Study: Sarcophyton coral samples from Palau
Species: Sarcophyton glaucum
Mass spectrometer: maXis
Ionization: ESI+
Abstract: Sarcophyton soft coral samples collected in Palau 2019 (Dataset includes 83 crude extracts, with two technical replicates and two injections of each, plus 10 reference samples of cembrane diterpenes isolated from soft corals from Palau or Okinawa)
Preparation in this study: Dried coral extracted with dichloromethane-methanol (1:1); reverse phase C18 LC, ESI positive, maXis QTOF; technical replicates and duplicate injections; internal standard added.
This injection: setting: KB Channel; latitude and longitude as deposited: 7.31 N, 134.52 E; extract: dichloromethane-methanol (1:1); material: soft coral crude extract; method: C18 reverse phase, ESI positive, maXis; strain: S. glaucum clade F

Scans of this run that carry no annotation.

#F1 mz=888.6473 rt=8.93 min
888.6488 = 1000
870.6492 = 88
701.6063 = 133
512.3969 = 51
511.3931 = 69
510.3903 = 319
482.3553 = 251
207.9803 = 85
184.0543 = 345
104.0776 = 593

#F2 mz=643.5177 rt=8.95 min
520.4962 = 102
519.4931 = 393
518.4902 = 990
502.4893 = 109
501.4829 = 399
500.4795 = 1000
281.2557 = 55
280.2505 = 278
263.2429 = 161
262.2386 = 755

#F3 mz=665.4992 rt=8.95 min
665.4998 = 894
622.0278 = 124
559.4856 = 335
558.4862 = 1000
541.4772 = 388
540.4717 = 825
539.5212 = 133
538.5176 = 233
147.9899 = 591
129.9766 = 173

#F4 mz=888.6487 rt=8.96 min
888.6500 = 1000
870.6304 = 67
701.6061 = 122
688.4880 = 59
687.4808 = 176
510.3881 = 319
482.3555 = 189
207.9770 = 61
184.0510 = 215
104.0767 = 466

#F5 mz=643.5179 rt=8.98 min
520.4979 = 84
519.4940 = 347
518.4901 = 978
502.4867 = 85
501.4834 = 379
500.4797 = 1000
281.2536 = 56
280.2505 = 255
263.2421 = 170
262.2389 = 731

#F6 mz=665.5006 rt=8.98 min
665.4991 = 1000
560.4894 = 100
559.4872 = 346
558.4844 = 868
542.4773 = 85
541.4773 = 418
540.4741 = 840
538.5175 = 153
147.9888 = 796
129.9766 = 170

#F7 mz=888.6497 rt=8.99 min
888.6517 = 1000
885.5584 = 66
870.6364 = 108
701.6159 = 94
688.4871 = 123
687.4820 = 153
510.3897 = 294
482.3558 = 135
184.0527 = 282
104.0774 = 385

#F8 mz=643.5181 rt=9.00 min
520.4974 = 76
519.4940 = 359
518.4908 = 1000
502.4881 = 71
501.4832 = 385
500.4797 = 976
281.2542 = 52
280.2503 = 232
263.2424 = 148
262.2388 = 682

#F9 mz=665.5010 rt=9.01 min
665.5007 = 1000
622.0251 = 65
559.4883 = 386
558.4844 = 957
542.4833 = 73
541.4770 = 356
540.4736 = 899
538.5167 = 181
147.9893 = 938
129.9758 = 106

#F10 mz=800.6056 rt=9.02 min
800.6088 = 1000
798.6372 = 39
736.5406 = 42
687.4843 = 63
361.2625 = 26
185.0571 = 31
184.0519 = 136
132.0761 = 52
121.0749 = 28
104.0763 = 126

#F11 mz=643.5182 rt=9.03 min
520.4972 = 76
519.4932 = 385
518.4902 = 987
502.4858 = 80
501.4826 = 382
500.4797 = 1000
281.2541 = 53
280.2506 = 267
263.2420 = 137
262.2389 = 679

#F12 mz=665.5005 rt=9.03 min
665.4987 = 947
560.4919 = 65
559.4874 = 328
558.4845 = 1000
541.4769 = 293
540.4733 = 871
539.5193 = 81
538.5178 = 171
147.9892 = 843
129.9773 = 142

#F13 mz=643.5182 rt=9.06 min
520.4974 = 75
519.4938 = 353
518.4901 = 929
502.4879 = 67
501.4829 = 393
500.4794 = 1000
281.2540 = 56
280.2507 = 269
263.2426 = 137
262.2388 = 668

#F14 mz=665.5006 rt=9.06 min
665.4999 = 927
560.4907 = 90
559.4880 = 417
558.4840 = 1000
542.4785 = 89
541.4759 = 369
540.4739 = 966
538.5165 = 190
147.9892 = 899
129.9768 = 168

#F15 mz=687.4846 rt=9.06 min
687.4827 = 1000
685.5283 = 18
685.4513 = 31
628.4616 = 19
627.4640 = 77
431.2364 = 43
372.2167 = 22
371.2126 = 48
169.9734 = 109
151.9581 = 21

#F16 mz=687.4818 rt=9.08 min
687.4833 = 1000
685.4426 = 17
628.4598 = 26
627.4546 = 52
578.5094 = 19
431.2350 = 41
372.2125 = 28
371.2148 = 41
169.9738 = 144
151.9637 = 17

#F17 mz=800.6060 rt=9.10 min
800.6079 = 1000
797.6085 = 43
797.5215 = 42
738.5431 = 33
687.4904 = 51
346.7819 = 28
191.9855 = 23
184.0535 = 216
132.0759 = 110
104.0777 = 117

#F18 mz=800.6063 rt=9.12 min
800.6075 = 1000
798.5101 = 27
797.5084 = 47
738.5425 = 29
687.4873 = 36
284.7989 = 33
184.8660 = 40
184.0540 = 222
132.0760 = 31
104.0777 = 113

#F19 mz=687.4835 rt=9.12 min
687.4820 = 1000
685.6064 = 19
685.5239 = 32
685.4365 = 36
560.4981 = 31
518.4966 = 24
500.4764 = 24
184.8704 = 43
169.9732 = 129
151.9593 = 42

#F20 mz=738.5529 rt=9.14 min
558.4865 = 406
540.4768 = 361
523.4639 = 216
522.4662 = 218
510.4605 = 280
376.3117 = 383
280.2496 = 578
278.2345 = 239
260.2224 = 1000
243.1947 = 261

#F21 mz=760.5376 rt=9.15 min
760.5354 = 1000
758.5766 = 15
757.5762 = 17
598.4808 = 33
518.4803 = 21
507.1645 = 34
506.2618 = 18
213.9136 = 13
184.0530 = 30
162.8827 = 13

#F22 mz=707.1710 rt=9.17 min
707.1710 = 1000
705.4795 = 21
704.4656 = 19
373.1003 = 20
358.0614 = 16
357.0670 = 19
339.1870 = 18
284.8035 = 17
184.8694 = 16
107.9371 = 24

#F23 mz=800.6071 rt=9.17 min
800.6077 = 1000
575.4294 = 22
544.3862 = 26
446.7134 = 22
352.7943 = 28
255.1103 = 19
185.0561 = 26
184.0525 = 214
132.0764 = 112
104.0772 = 172

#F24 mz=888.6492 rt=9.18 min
888.6519 = 1000
701.6086 = 249
687.4807 = 217
510.3918 = 263
482.3545 = 317
419.2438 = 90
313.2613 = 88
207.9791 = 129
184.0539 = 215
104.0778 = 490

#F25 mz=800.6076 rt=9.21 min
800.6074 = 1000
798.6416 = 26
797.6257 = 39
575.4251 = 52
284.7996 = 31
184.8713 = 26
184.0541 = 154
178.0868 = 28
132.0746 = 79
104.0768 = 145

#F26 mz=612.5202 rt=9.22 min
612.5195 = 1000
298.2003 = 42
297.1949 = 209
257.2341 = 40
239.2186 = 39
195.1544 = 75
184.8690 = 28
177.1420 = 45
144.0768 = 56
84.9962 = 148

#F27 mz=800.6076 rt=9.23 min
800.6070 = 1000
797.6321 = 38
745.4855 = 82
687.4745 = 23
325.2040 = 28
284.8029 = 48
184.0537 = 173
179.0931 = 29
132.0776 = 99
104.0780 = 221

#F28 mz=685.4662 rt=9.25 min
685.4662 = 1000
626.4462 = 22
625.4457 = 49
430.2238 = 20
429.2198 = 78
387.2064 = 25
370.2005 = 36
369.1956 = 176
329.2018 = 17
297.1732 = 13

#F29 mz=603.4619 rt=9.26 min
329.2007 = 1000
311.1901 = 357
297.1725 = 859
279.1606 = 891
253.1433 = 409
213.1096 = 838
197.0766 = 789
195.0977 = 431
185.0772 = 341
169.0784 = 438

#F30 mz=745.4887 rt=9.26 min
745.4867 = 1000
687.4868 = 299
686.4658 = 619
685.4640 = 865
518.4857 = 80
497.3081 = 91
427.1974 = 72
383.3603 = 96
284.8043 = 123
184.0530 = 921
